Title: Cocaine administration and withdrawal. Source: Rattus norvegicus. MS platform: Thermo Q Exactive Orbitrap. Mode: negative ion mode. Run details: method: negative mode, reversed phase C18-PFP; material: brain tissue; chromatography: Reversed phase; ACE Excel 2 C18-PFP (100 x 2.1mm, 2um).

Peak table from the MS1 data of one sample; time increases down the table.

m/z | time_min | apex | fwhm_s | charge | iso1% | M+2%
996.1 | 2.89 | 6.0e3 | 2 | - | - | -
328.3 | 2.90 | 2.6e4 | 2 | 1 | 29 | -
892.9 | 2.90 | 1.3e4 | 3 | - | - | -
913.0 | 2.90 | 1.3e4 | 3 | - | - | -
569.2 | 2.90 | 7.6e3 | 2 | - | - | -
457.2 | 2.90 | 6.6e3 | 2 | - | - | -
804.6 | 2.90 | 6.4e3 | 2 | 1 | 73 | -
908.2 | 2.90 | 6.4e3 | 4 | 1 | 68 | -
545.1 | 2.90 | 5.9e3 | 2 | - | - | -
504.2 | 2.90 | 5.8e3 | 2 | - | - | -
279.1 | 2.90 | 5.5e3 | 4 | - | - | -
519.7 | 2.91 | 4.2e4 | 2 | 1 | 37 | -
691.9 | 2.91 | 3.3e4 | 2 | 1 | 58 | -
517.1 | 2.91 | 2.8e4 | 2 | - | - | -
893.9 | 2.91 | 2.6e4 | 2 | 1 | 51 | -
401.9 | 2.91 | 2.2e4 | 2 | - | - | -
841.1 | 2.91 | 2.2e4 | 2 | - | - | -
330.1 | 2.91 | 2.1e4 | 2 | 1 | 35 | -
509.2 | 2.91 | 1.9e4 | 2 | 1 | 30 | -
859.1 | 2.91 | 1.9e4 | 4 | 1 | 53 | -
843.0 | 2.91 | 1.4e4 | 4 | 1 | 54 | -
849.7 | 2.91 | 1.3e4 | 2 | 1 | 44 | -
942.3 | 2.91 | 1.3e4 | 4 | 1 | 84 | -
856.9 | 2.91 | 1.1e4 | 4 | - | - | -
428.2 | 2.91 | 1.1e4 | 2 | - | - | -
917.1 | 2.91 | 1.1e4 | 2 | - | - | -
332.1 | 2.91 | 1.0e4 | 3 | - | - | -
430.2 | 2.91 | 1.0e4 | 2 | 1 | 39 | -
456.3 | 2.91 | 1.0e4 | 3 | - | - | -
275.2 | 2.91 | 1.0e4 | 3 | - | - | -
740.0 | 2.91 | 1.0e4 | 3 | - | - | -
644.0 | 2.91 | 1.0e4 | 2 | 1 | 35 | -
891.9 | 2.91 | 9.1e3 | 2 | - | - | -
929.1 | 2.91 | 9.1e3 | 2 | 1 | 87 | -
890.5 | 2.91 | 8.3e3 | 2 | - | - | -
281.3 | 2.91 | 8.3e3 | 2 | - | - | -
930.9 | 2.91 | 8.0e3 | 2 | - | - | -
749.9 | 2.91 | 7.7e3 | 3 | - | - | -
534.2 | 2.91 | 7.7e3 | 3 | - | - | -
905.7 | 2.91 | 7.6e3 | 2 | 1 | 77 | -
854.8 | 2.91 | 7.6e3 | 5 | - | - | -
235.2 | 2.91 | 7.5e3 | 3 | - | - | -
533.1 | 2.91 | 7.5e3 | 2 | - | - | -
295.1 | 2.91 | 7.2e3 | 2 | - | - | -
945.2 | 2.91 | 6.2e3 | 4 | - | - | -
656.0 | 2.91 | 6.1e3 | 2 | - | - | -
253.2 | 2.91 | 6.0e3 | 4 | - | - | -
916.2 | 2.91 | 5.8e3 | 4 | - | - | -
97.0 | 2.91 | 5.7e3 | 3 | - | - | -
711.8 | 2.91 | 5.7e3 | 2 | - | - | -
822.9 | 2.91 | 4.2e4 | 2 | 1 | 44 | -
640.0 | 2.91 | 3.0e4 | 2 | 1 | 32 | -
622.2 | 2.91 | 2.7e4 | 2 | - | - | -
642.0 | 2.91 | 1.6e4 | 4 | 1 | 49 | -
839.0 | 2.91 | 1.6e4 | 3 | 1 | 68 | -
638.9 | 2.91 | 1.4e4 | 2 | - | - | -
914.1 | 2.91 | 1.3e4 | 2 | - | - | -
960.2 | 2.91 | 1.1e4 | 2 | - | - | -
283.3 | 2.91 | 9.5e3 | 3 | - | - | -
478.9 | 2.91 | 8.7e3 | 2 | - | - | -
429.4 | 2.91 | 8.5e3 | 2 | - | - | -
789.8 | 2.91 | 8.5e3 | 3 | - | - | -
427.2 | 2.91 | 8.3e3 | 2 | - | - | -
939.9 | 2.91 | 7.8e3 | 3 | - | - | -
129.1 | 2.91 | 7.3e3 | 2 | - | - | -
344.3 | 2.91 | 6.9e3 | 2 | - | - | -
845.1 | 2.91 | 6.9e3 | 3 | - | - | -
978.8 | 2.91 | 6.7e3 | 3 | - | - | -
634.4 | 2.91 | 6.7e3 | 3 | - | - | -
886.1 | 2.91 | 6.7e3 | 5 | - | - | -
944.6 | 2.91 | 6.4e3 | 4 | 1 | 82 | -
909.0 | 2.91 | 6.2e3 | 5 | - | - | -
677.8 | 2.91 | 5.7e3 | 2 | - | - | -
717.8 | 2.91 | 5.7e3 | 5 | - | - | -
922.4 | 2.92 | 3.4e4 | 3 | 1 | 73 | -
438.2 | 2.92 | 2.8e4 | 2 | 1 | 29 | 17
302.2 | 2.92 | 2.8e4 | 2 | 1 | 24 | -
183.1 | 2.92 | 1.8e4 | 2 | - | - | -
637.1 | 2.92 | 1.8e4 | 2 | 1 | 42 | -
849.3 | 2.92 | 1.5e4 | 2 | - | - | -
559.0 | 2.92 | 1.5e4 | 3 | - | - | -
560.5 | 2.92 | 1.5e4 | 3 | - | - | -
318.3 | 2.92 | 1.4e4 | 4 | - | - | -
818.3 | 2.92 | 1.3e4 | 3 | - | - | -
258.1 | 2.92 | 1.2e4 | 2 | - | - | -
636.3 | 2.92 | 1.2e4 | 2 | - | - | -
659.0 | 2.92 | 1.1e4 | 2 | 1 | 57 | -
782.2 | 2.92 | 1.0e4 | 3 | - | - | -
549.3 | 2.92 | 1.0e4 | 2 | - | - | -
986.7 | 2.92 | 9.9e3 | 4 | - | - | -
933.7 | 2.92 | 9.8e3 | 2 | - | - | -
801.8 | 2.92 | 9.6e3 | 4 | 1 | 39 | -
863.0 | 2.92 | 8.9e3 | 3 | - | - | -
832.8 | 2.92 | 8.7e3 | 2 | 1 | 84 | -
339.2 | 2.92 | 7.9e3 | 4 | - | - | -
780.1 | 2.92 | 7.7e3 | 6 | - | - | -
980.8 | 2.92 | 7.4e3 | 5 | - | - | -
662.4 | 2.92 | 7.4e3 | 2 | - | - | -
856.0 | 2.92 | 7.3e3 | 3 | - | - | -
453.1 | 2.92 | 7.2e3 | 3 | - | - | -
